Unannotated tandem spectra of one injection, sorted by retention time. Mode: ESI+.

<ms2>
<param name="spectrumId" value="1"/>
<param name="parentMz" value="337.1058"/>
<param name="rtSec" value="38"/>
<mass>337.106 281.153 335.161 335.185 318.123 243.080 247.031 264.146 304.144 250.034 173.127 96.049 128.076 229.071 203.080 261.090 97.026 110.072</mass>
<height>100 15 5 4 4 4 4 4 3 3 3 3 3 3 3 3 3 3</height>
</ms2>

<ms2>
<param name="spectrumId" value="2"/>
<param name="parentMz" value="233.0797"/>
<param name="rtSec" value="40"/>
<mass>233.081 86.096 208.973 114.040 84.956 120.064 125.988 180.095 86.060 150.008 162.966 183.018 100.967 207.065 159.972 144.963 146.042 215.024</mass>
<height>100 26 23 21 20 20 19 19 18 18 17 17 14 13 12 12 12 12</height>
</ms2>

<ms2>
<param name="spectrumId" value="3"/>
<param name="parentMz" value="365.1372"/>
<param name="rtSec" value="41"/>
<mass>365.139 234.085 223.943 175.075 184.074 239.029 192.078 251.035 347.680 121.064 305.181 191.024 125.061 130.084 110.061 182.013 81.068 208.061</mass>
<height>100 10 9 9 9 9 9 9 9 8 8 7 7 7 7 7 7 7</height>
</ms2>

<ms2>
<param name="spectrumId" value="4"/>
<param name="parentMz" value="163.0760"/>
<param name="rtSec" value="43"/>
<mass>105.035 84.959 163.074 106.949 143.041 136.963 101.058 145.106 99.041 85.028 124.956 149.007 118.936 144.096 143.996 99.022 145.015 102.076</mass>
<height>100 93 73 18 15 15 14 14 13 12 12 12 11 10 10 9 9 8</height>
</ms2>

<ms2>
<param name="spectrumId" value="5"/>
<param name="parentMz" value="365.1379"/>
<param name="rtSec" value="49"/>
<mass>365.140 295.076 327.197 319.041 208.103 128.045 233.989 132.103 363.211 211.118 173.951 166.083 261.090 321.693 186.131 197.015 240.065 245.096</mass>
<height>100 14 11 11 11 10 10 8 8 8 8 8 8 8 7 7 7 7</height>
</ms2>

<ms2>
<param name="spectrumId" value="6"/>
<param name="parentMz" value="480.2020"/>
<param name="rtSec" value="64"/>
<mass>120.081 166.088 149.059 103.056 167.089 267.163 326.951 233.086 131.048 186.896 405.468</mass>
<height>100 64 12 6 5 5 5 4 4 4 4</height>
</ms2>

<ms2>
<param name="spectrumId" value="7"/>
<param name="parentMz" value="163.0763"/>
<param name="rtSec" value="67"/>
<mass>163.077 84.959 120.080 105.032 116.946 103.055 118.890 127.073 112.029 106.034 145.021 121.088 150.967 88.952 89.942 102.972 118.945 100.964</mass>
<height>100 98 38 32 16 16 11 11 10 9 9 8 7 7 7 7 7 6</height>
</ms2>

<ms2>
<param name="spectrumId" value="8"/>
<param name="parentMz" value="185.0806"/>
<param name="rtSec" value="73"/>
<mass>84.960 162.007 102.973 143.998 98.968 138.021 80.056 181.954 117.958 124.052 160.978 163.942 166.977 167.092 181.048 117.935 159.967 161.970</mass>
<height>100 21 16 14 11 10 10 10 9 9 9 9 9 9 9 8 8 8</height>
</ms2>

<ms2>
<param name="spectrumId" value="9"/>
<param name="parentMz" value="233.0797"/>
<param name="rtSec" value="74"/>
<mass>233.081 125.988 84.958 214.146 215.026 105.032 144.961 131.975 97.064 98.060 100.990 137.110 181.037 196.131 174.998 149.014 120.979 193.000</mass>
<height>100 62 37 35 23 22 20 17 16 16 16 14 14 13 13 13 12 12</height>
</ms2>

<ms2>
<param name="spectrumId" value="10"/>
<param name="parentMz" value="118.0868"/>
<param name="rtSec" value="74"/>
<mass>118.086 117.076 118.045 116.948</mass>
<height>100 13 7 5</height>
</ms2>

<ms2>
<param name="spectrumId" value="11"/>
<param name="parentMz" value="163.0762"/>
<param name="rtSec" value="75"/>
<mass>84.960 163.078 105.032 161.051 144.975 145.020 95.020 98.066 120.967 128.947 119.973 133.974 99.043 132.966 118.946 120.086</mass>
<height>100 98 69 11 11 10 9 8 8 8 7 7 7 6 5 5</height>
</ms2>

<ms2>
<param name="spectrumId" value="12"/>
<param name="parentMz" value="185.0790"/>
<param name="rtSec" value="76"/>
<mass>84.959 185.079 102.970 163.970 117.979 113.963 112.073 87.043 116.990 132.967 158.977 101.969 168.143 125.990 143.001 95.091 140.073 143.999</mass>
<height>100 47 24 22 20 20 19 17 17 17 17 16 16 16 16 15 15 14</height>
</ms2>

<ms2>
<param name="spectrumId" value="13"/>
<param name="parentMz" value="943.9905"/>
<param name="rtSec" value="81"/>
<mass>400.776 614.081 723.936 826.225 764.267 693.489 307.999 719.083 699.062 770.179 341.136 212.912 385.051 599.032 770.846 852.233 322.320 237.934</mass>
<height>100 88 88 87 83 77 73 73 67 63 62 60 60 58 58 54 52 50</height>
</ms2>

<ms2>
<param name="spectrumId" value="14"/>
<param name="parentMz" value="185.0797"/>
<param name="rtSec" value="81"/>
<mass>84.961 185.080 113.964 84.939 98.968 125.989 144.063 154.041 116.966 130.969 114.967 132.958 143.001 126.094 132.975 161.951 166.951 167.104</mass>
<height>100 23 15 11 10 10 10 9 8 8 7 7 7 6 6 6 6 6</height>
</ms2>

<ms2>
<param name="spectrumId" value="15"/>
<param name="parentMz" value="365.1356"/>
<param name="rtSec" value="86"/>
<mass>365.139 249.122 178.999 310.940 186.038 215.032 195.947 241.107 293.089 305.067 244.969 254.144 275.030 163.058 339.015 166.018 285.064 77.038</mass>
<height>100 14 13 10 9 9 9 9 8 8 8 8 8 7 7 7 7 7</height>
</ms2>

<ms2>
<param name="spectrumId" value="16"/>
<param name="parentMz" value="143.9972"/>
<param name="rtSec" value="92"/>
<mass>84.960 127.075 125.988 97.066 102.972 133.975 112.086 84.079 107.083 128.105 126.062 81.033 112.031 125.029 100.067 127.039 85.027 101.063</mass>
<height>100 13 11 7 7 6 6 6 5 5 5 4 4 4 4 4 4 4</height>
</ms2>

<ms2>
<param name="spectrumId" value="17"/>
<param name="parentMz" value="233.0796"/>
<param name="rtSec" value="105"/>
<mass>233.080 84.961 102.972 181.038 174.996 214.153 163.027 143.996 125.985 162.972 115.963 86.097 192.983 179.982 110.098 190.963 193.005 148.990</mass>
<height>100 48 15 15 14 13 13 12 12 8 8 8 8 8 7 7 7 7</height>
</ms2>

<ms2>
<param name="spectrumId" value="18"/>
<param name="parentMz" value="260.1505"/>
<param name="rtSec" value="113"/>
<mass>214.144 260.152 242.142 132.104 232.149 223.048 145.069 171.115 131.006 243.165 85.026 215.138 135.084 87.097 224.088 255.142 130.067 157.044</mass>
<height>100 78 55 22 21 18 15 13 12 12 12 11 11 11 9 9 9 9</height>
</ms2>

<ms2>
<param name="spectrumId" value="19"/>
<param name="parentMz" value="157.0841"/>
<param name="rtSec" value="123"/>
<mass>157.084 116.977 141.095 121.026 92.014 101.106 140.077 106.988 125.984 110.960 100.968 118.948 128.951</mass>
<height>100 17 12 12 11 11 9 9 8 8 7 7 6</height>
</ms2>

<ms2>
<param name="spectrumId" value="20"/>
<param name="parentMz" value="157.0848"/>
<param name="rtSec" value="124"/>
<mass>157.082 93.021 141.092 106.999 95.089 112.030 97.991 116.066 125.987 146.059 128.017 112.991 97.967 116.946 114.042</mass>
<height>100 14 14 12 11 11 10 10 9 9 8 8 7 7 6</height>
</ms2>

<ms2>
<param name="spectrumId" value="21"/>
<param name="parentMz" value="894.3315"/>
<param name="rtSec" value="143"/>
<mass>138.056 366.143 204.087 168.064 186.077 367.145 126.057 144.062 169.071 528.194 139.059 368.153 96.041 127.058 163.062 749.277 98.061 205.096</mass>
<height>100 64 61 41 28 23 22 12 9 8 7 7 6 6 6 6 6 5</height>
</ms2>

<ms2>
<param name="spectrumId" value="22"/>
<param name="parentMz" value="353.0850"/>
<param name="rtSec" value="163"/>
<mass>176.039 297.062 178.054 122.028 120.996 154.000 130.033 251.054 177.041 351.198 307.077 178.001</mass>
<height>100 24 18 13 10 9 9 8 7 6 5 5</height>
</ms2>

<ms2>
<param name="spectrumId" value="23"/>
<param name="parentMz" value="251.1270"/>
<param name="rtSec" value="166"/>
<mass>251.127 179.154 109.064 118.032 159.081 87.043 232.128 88.039 197.120 121.066 204.142 205.078 151.071 96.080 165.141 132.055 172.053 234.149</mass>
<height>100 7 6 6 6 6 5 5 5 5 5 4 4 4 4 4 4 4</height>
</ms2>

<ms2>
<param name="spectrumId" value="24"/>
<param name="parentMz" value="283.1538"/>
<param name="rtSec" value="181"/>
<mass>283.152 207.146 281.167 95.049 269.134 212.130 119.084 281.222 251.130 95.085 136.063 223.167 123.082 121.064 109.102 193.080 122.093 168.138</mass>
<height>100 12 12 11 10 9 8 8 7 6 6 5 5 5 5 5 5 5</height>
</ms2>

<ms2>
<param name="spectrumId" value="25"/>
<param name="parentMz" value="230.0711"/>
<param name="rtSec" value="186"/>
<mass>105.034 150.063 149.060 106.037 230.072 197.013 179.002 207.054 215.024 225.065 163.027 160.992 77.037 145.018</mass>
<height>100 45 43 26 25 22 22 16 13 12 12 12 6 5</height>
</ms2>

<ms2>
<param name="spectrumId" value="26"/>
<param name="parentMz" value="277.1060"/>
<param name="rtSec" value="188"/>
<mass>277.108 107.086 125.063 135.078 149.063 149.098 79.054 131.072 235.105 143.088 214.152 205.103 123.088 133.078 176.143 275.234 260.126 186.122</mass>
<height>100 16 15 15 15 14 14 13 13 13 13 12 12 12 11 11 11 11</height>
</ms2>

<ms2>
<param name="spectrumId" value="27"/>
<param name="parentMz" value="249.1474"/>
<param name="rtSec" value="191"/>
<mass>249.150 125.098 229.079 105.034 180.094 233.171 136.088 157.106 165.064 183.097 93.070 163.054 122.097 144.905 247.094 151.009 216.116 153.074</mass>
<height>100 10 9 9 7 7 7 7 7 7 6 6 6 6 6 6 6 6</height>
</ms2>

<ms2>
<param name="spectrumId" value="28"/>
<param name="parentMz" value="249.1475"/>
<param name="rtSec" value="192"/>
<mass>249.146 169.104 180.085 108.044 247.088 215.088 239.125 99.048 196.104 169.059 149.048 169.128 155.044 159.116 188.075 183.056 211.187 192.073</mass>
<height>100 5 5 4 4 4 4 4 4 3 3 3 3 3 3 3 3 3</height>
</ms2>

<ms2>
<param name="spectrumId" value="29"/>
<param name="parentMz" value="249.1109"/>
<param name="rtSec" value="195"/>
<mass>249.113 213.091 193.109 227.110 85.066 218.113 202.183 204.028 233.162 148.113 201.087 207.123 232.894 220.125 154.124 81.071 133.066 176.004</mass>
<height>100 17 17 15 15 13 11 11 11 11 10 10 10 10 10 9 9 9</height>
</ms2>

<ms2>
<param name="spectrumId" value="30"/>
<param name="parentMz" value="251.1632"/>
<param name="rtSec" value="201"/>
<mass>251.162 98.062 107.084 139.012 146.061 227.097 165.123 93.071 132.969 180.137 139.126 94.067 119.088 164.996 149.131 173.134 139.043 245.118</mass>
<height>100 10 10 8 7 7 7 7 7 7 7 6 6 6 6 6 6 6</height>
</ms2>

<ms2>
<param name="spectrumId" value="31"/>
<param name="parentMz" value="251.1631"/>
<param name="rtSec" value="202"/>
<mass>251.164 83.088 233.161 93.070 205.171 122.084 125.097 206.160 191.107 247.153 236.178 123.111 182.071 238.091 109.101 121.102 190.069 209.154</mass>
<height>100 8 7 7 6 6 5 5 4 4 4 4 3 3 3 3 3 3</height>
</ms2>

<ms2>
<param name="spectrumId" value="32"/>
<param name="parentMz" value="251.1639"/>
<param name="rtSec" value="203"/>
<mass>251.164 233.166 97.104 135.096 134.047 234.145 121.077 195.033 245.141 79.055 123.093 153.095 85.068 215.101 80.048 195.064 201.040 150.075</mass>
<height>100 18 10 10 9 8 8 8 7 7 7 6 5 5 5 5 5 5</height>
</ms2>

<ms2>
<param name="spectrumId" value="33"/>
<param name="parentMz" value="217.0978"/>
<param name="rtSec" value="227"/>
<mass>217.099 194.087 107.087 173.987 177.055 106.033 97.106 189.129 117.001 125.044 125.096 91.056 133.019 215.037 205.052 208.092 195.012 120.932</mass>
<height>100 11 11 11 10 9 9 8 8 8 8 7 7 7 7 7 6 6</height>
</ms2>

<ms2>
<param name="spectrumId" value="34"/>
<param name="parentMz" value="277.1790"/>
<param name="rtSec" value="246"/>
<mass>277.178 121.102 81.071 135.115 169.083 108.079 190.133 119.087 228.100 133.107 95.084 210.136 213.189 215.096 107.083 256.152 109.064 123.096</mass>
<height>100 9 8 7 7 7 6 6 5 5 5 5 5 5 4 4 4 4</height>
</ms2>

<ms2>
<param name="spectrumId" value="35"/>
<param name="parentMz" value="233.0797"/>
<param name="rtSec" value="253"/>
<mass>233.080 84.959 120.081 219.099 193.165 146.069 162.072 187.126 95.082 160.059 175.000 212.985 143.004 118.064 121.105 198.129 205.083 163.070</mass>
<height>100 17 13 10 10 9 9 9 9 9 9 8 8 8 8 8 8 7</height>
</ms2>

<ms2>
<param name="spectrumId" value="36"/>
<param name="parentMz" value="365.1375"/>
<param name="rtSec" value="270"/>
<mass>365.139 275.200 259.119 83.085 134.985 125.094 198.996 257.187 115.056 265.186 149.058 127.081 363.225 85.067 107.051 145.105 109.099 215.093</mass>
<height>100 18 8 7 7 6 6 6 6 6 5 5 4 4 4 4 4 4</height>
</ms2>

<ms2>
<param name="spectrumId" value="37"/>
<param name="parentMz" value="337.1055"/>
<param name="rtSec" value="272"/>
<mass>337.108 335.220 335.172 130.065</mass>
<height>100 66 3 3</height>
</ms2>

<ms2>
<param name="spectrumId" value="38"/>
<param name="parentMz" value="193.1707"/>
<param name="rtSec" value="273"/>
<mass>193.172 122.085 123.090 178.145 135.091 119.004 121.104 105.035 123.967 81.068 158.959 112.109 179.148 109.064 159.121 136.099 105.070 121.078</mass>
<height>100 11 9 6 4 3 3 2 2 2 2 2 2 2 2 2 2 2</height>
</ms2>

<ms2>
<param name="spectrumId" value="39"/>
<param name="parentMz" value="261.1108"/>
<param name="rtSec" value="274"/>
<mass>261.114 243.195 166.095 203.179 89.940 208.133 212.111 177.097 119.086 117.005 108.080 110.058 135.080 219.160 151.114 97.066 99.047 259.145</mass>
<height>100 6 6 6 6 6 6 6 5 5 5 5 5 5 4 4 4 4</height>
</ms2>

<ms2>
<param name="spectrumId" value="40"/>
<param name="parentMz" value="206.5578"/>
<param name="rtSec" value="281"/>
<mass>105.034 197.011 106.036 160.988 150.127 77.036 108.083 95.050 198.018 165.995 132.977 151.140 195.054 179.003 149.110</mass>
<height>100 30 20 18 13 11 7 7 7 6 5 5 4 4 4</height>
</ms2>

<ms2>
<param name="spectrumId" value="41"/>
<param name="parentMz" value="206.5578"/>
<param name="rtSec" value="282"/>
<mass>105.034 197.015 179.003 77.038 160.992 81.035 106.035 150.127 132.973 145.099</mass>
<height>100 19 15 15 12 7 6 5 4 4</height>
</ms2>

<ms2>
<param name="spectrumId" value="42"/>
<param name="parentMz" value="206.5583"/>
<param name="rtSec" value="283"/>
<mass>105.033 179.002 197.011 160.992 106.035 150.128 181.006 113.967</mass>
<height>100 18 17 13 10 8 6 5</height>
</ms2>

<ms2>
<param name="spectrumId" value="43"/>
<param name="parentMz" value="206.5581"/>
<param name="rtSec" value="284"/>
<mass>105.034 179.001 197.011 160.992 196.124 204.056 187.110 166.000 94.062 99.047 105.074 162.011 196.982 121.078 154.980 149.112 147.986 133.102</mass>
<height>100 22 21 19 14 14 12 12 10 8 6 6 6 6 6 6 5 5</height>
</ms2>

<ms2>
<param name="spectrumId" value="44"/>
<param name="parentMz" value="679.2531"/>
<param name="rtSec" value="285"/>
<mass>365.137 337.107 366.139 619.227 338.109 367.142 677.376 179.000 160.991 365.233 363.217 366.235 149.061 620.224 243.105 105.034 157.090 201.162</mass>
<height>100 59 22 19 15 9 9 8 8 8 7 7 7 6 5 5 5 5</height>
</ms2>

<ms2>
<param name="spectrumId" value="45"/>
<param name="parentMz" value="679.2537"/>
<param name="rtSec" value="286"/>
<mass>365.139 337.109 366.137 338.116 149.061 619.229 365.233 677.375 677.426 227.136 367.239 160.990 620.235</mass>
<height>100 44 22 17 14 12 8 7 5 5 5 5 4</height>
</ms2>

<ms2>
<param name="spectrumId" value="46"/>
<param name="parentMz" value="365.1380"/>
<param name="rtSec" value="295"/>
<mass>365.140 363.248 199.001 163.027 311.089 164.081 174.993 293.169 341.146 263.103 274.169 190.953 195.170 101.061 241.089 271.117 293.223 79.057</mass>
<height>100 25 12 12 12 12 12 12 11 11 11 10 10 10 10 10 10 10</height>
</ms2>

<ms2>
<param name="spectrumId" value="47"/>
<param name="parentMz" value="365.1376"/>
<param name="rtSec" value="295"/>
<mass>365.139 363.255 119.089 97.102 179.072 156.981 201.166 169.018 198.106 86.095 253.135 341.072 363.222 335.316 209.123 247.101 309.157 130.997</mass>
<height>100 15 11 11 10 9 9 9 8 8 8 8 8 7 7 7 7 7</height>
</ms2>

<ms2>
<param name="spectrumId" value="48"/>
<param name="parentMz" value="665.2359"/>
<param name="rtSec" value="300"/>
<mass>351.123 337.107 352.123 338.111 133.087 89.060</mass>
<height>100 73 20 9 8 5</height>
</ms2>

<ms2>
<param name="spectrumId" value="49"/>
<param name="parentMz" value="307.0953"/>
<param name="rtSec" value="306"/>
<mass>307.097 163.076 165.091 291.196 105.034 171.100 273.184 292.194 263.202 153.090 164.082 261.203 149.061 151.110 106.040 191.117 99.083 181.022</mass>
<height>100 78 73 49 31 23 18 16 15 14 12 11 10 10 9 9 9 8</height>
</ms2>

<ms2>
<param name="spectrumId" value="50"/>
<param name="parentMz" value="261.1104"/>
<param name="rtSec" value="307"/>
<mass>261.114 100.041 112.120 191.181 97.109 105.035 187.025 203.996 149.134 216.146 236.234 129.069 120.044 161.131 242.188 157.091 148.122</mass>
<height>100 14 12 12 10 10 10 9 9 9 8 8 8 7 7 6 5</height>
</ms2>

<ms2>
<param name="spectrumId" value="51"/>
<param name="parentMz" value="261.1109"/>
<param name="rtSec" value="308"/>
<mass>261.112 177.005 116.065 123.079 213.132 184.096 196.174 95.046 198.007 140.899 175.030 218.127 163.152 184.989 218.999 107.085 149.049 160.091</mass>
<height>100 10 7 7 7 7 7 6 6 6 5 5 5 5 5 4 4 4</height>
</ms2>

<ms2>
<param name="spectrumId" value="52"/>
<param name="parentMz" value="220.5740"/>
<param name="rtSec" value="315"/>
<mass>105.035 215.024 77.038 179.005 106.036 197.015 117.001 163.154 126.984 160.991 110.954 99.030 196.976 109.106 162.086 209.028 161.996 193.132</mass>
<height>100 39 30 24 24 23 15 14 13 13 11 11 11 10 10 10 10 10</height>
</ms2>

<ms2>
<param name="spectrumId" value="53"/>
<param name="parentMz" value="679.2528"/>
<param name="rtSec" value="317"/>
<mass>337.107 365.137 338.111 366.143 676.362</mass>
<height>100 62 25 14 5</height>
</ms2>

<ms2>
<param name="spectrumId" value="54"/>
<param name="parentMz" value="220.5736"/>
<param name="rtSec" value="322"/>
<mass>105.034 197.014 215.024 179.001 106.037 160.994 150.988 107.041 105.071 216.026</mass>
<height>100 27 24 23 9 8 8 7 5 4</height>
</ms2>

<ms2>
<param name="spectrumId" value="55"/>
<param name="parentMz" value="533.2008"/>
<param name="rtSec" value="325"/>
<mass>362.129 105.034 163.076 301.111 503.140 160.991 197.013 179.002 363.131 215.024 399.113 504.142 106.037</mass>
<height>100 53 34 21 16 11 10 10 10 6 6 4 4</height>
</ms2>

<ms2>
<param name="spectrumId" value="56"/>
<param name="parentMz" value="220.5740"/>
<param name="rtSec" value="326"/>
<mass>105.034 163.077 197.011 215.024 160.992 179.004 106.037 147.985 77.037 212.985 164.079 108.978 132.975 161.996</mass>
<height>100 25 17 17 16 12 10 8 7 6 5 5 5 5</height>
</ms2>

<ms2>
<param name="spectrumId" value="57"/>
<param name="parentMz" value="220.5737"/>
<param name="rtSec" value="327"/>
<mass>105.034 163.078 215.023 77.039 197.014 179.004 106.038 160.992 209.067 191.056 95.048 150.985</mass>
<height>100 24 23 14 12 8 8 6 6 5 5 5</height>
</ms2>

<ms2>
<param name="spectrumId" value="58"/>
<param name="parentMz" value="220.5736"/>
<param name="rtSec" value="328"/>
<mass>105.034 215.024 179.003 163.075 197.013 77.036 95.050 160.989 216.026</mass>
<height>100 19 19 19 14 8 8 7 4</height>
</ms2>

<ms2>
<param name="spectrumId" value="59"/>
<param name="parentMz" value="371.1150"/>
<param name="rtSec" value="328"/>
<mass>105.034 163.076 164.082 106.037 77.040</mass>
<height>100 66 9 8 4</height>
</ms2>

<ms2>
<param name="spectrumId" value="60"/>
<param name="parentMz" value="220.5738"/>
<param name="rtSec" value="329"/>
<mass>105.034 163.076 197.012 179.003 215.024 160.990 106.038 81.033 209.071 164.078 116.997</mass>
<height>100 21 13 10 9 8 7 7 5 5 4</height>
</ms2>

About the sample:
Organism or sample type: Homo sapiens
Instrument: maXis
Sample: recent antibiotic use: Never; clinical group: rotavirus vaccine non-responder; extract: ethanol extraction; material: stool
Project: CMI - UVA Fecal Metabolomics 10.11.2018
Tags: CMI, GNPS, Fecal, Metabolomics
